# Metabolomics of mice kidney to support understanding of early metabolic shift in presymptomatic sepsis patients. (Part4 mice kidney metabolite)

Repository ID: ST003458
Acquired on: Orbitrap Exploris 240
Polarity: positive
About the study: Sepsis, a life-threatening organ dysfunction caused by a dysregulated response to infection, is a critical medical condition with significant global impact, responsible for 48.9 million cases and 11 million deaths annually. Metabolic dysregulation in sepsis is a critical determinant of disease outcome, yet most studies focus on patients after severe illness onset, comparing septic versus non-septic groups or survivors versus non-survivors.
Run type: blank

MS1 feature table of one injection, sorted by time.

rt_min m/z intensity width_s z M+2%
9.16 660.488 1.2e5 3 - -
9.16 361.328 1.2e5 3 - -
9.17 747.562 3.7e5 6 - -
9.17 467.205 3.2e5 3 - -
9.17 748.928 2.3e5 7 - -
9.17 887.664 1.7e5 4 - -
9.17 71.085 1.6e5 32 - -
9.17 250.178 1.3e5 6 - -
9.17 169.086 1.1e5 3 - -
9.18 789.425 3.1e5 12 - -
9.18 750.821 2.1e5 5 - -
9.18 616.463 1.6e5 5 - -
9.18 309.204 1.6e5 8 - -
9.18 685.437 1.5e5 7 - -
9.18 269.247 1.4e5 3 - -
9.18 637.970 1.3e5 5 - -
9.19 326.378 3.8e5 3 - -
9.19 887.851 2.8e5 10 - -
9.19 747.035 2.8e5 6 - -
9.19 572.437 2.1e5 5 - -
9.20 427.267 5.0e5 5 - -
9.20 791.089 4.7e5 11 - -
9.20 790.649 2.5e5 5 - -
9.20 387.274 2.4e5 4 - -
9.20 745.665 2.3e5 3 - -
9.20 484.384 2.1e5 7 - -
9.20 711.336 2.0e5 3 - -
9.20 267.925 1.4e5 6 - -
9.21 747.825 4.9e5 11 1 -
9.21 749.401 4.4e5 13 - -
9.21 710.534 4.0e5 7 - -
9.21 749.505 4.0e5 7 - -
9.21 748.983 2.9e5 4 - -
9.21 698.264 2.2e5 7 - -
9.21 422.311 1.9e5 3 - -
9.22 747.931 3.9e5 10 - -
9.22 396.332 3.3e5 8 - -
9.22 440.358 2.6e5 7 - -
9.22 747.404 2.1e5 5 - -
9.22 751.086 1.6e5 5 - -
